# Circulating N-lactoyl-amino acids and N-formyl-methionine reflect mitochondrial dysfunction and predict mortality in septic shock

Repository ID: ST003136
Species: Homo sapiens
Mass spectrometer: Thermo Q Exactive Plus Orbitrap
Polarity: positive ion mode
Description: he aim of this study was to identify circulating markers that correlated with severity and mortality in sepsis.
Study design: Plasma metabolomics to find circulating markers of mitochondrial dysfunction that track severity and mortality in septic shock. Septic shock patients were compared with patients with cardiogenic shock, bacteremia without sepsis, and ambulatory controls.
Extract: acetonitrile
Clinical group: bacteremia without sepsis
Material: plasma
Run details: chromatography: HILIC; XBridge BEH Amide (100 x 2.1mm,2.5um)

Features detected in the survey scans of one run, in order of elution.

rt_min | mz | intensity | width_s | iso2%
4.75 | 913.156 | 9.7e4 | 6 | -
4.75 | 623.045 | 7.7e4 | 5 | -
4.75 | 206.067 | 5.3e4 | 7 | -
4.75 | 797.112 | 4.8e4 | 5 | -
4.77 | 402.077 | 1.0e6 | 5 | -
4.77 | 417.161 | 8.3e5 | 5 | -
4.77 | 105.104 | 4.9e5 | 4 | -
4.77 | 386.117 | 4.1e5 | 15 | -
4.77 | 204.063 | 3.9e5 | 5 | -
4.77 | 201.160 | 3.7e5 | 8 | -
4.77 | 226.045 | 3.2e5 | 6 | -
4.77 | 358.113 | 2.8e5 | 7 | -
4.77 | 148.114 | 2.7e5 | 8 | -
4.77 | 172.083 | 2.6e5 | 6 | -
4.77 | 307.026 | 2.4e5 | 6 | -
4.77 | 958.935 | 2.3e5 | 6 | -
4.77 | 329.080 | 1.6e5 | 8 | -
4.77 | 108.044 | 1.5e5 | 8 | -
4.77 | 140.017 | 1.5e5 | 12 | -
4.77 | 223.108 | 1.2e5 | 5 | -
4.77 | 510.154 | 1.1e5 | 6 | -
4.77 | 157.975 | 9.4e4 | 16 | -
4.77 | 200.038 | 8.3e4 | 9 | -
4.77 | 164.071 | 7.8e4 | 7 | -
4.77 | 217.155 | 6.9e4 | 9 | -
4.77 | 169.058 | 6.3e4 | 6 | -
4.77 | 642.139 | 6.0e4 | 5 | -
4.77 | 392.287 | 5.6e4 | 29 | -
4.77 | 205.097 | 5.5e4 | 7 | -
4.79 | 180.049 | 9.2e5 | 5 | -
4.79 | 95.049 | 8.1e5 | 7 | -
4.79 | 416.166 | 7.9e5 | 7 | -
4.79 | 246.095 | 4.9e5 | 5 | -
4.79 | 118.065 | 4.7e5 | 8 | -
4.79 | 348.069 | 4.2e5 | 7 | -
4.79 | 351.063 | 3.9e5 | 7 | -
4.79 | 168.063 | 3.9e5 | 5 | -
4.79 | 183.078 | 2.9e5 | 7 | -
4.79 | 199.001 | 2.7e5 | 47 | -
4.79 | 121.065 | 2.6e5 | 7 | -
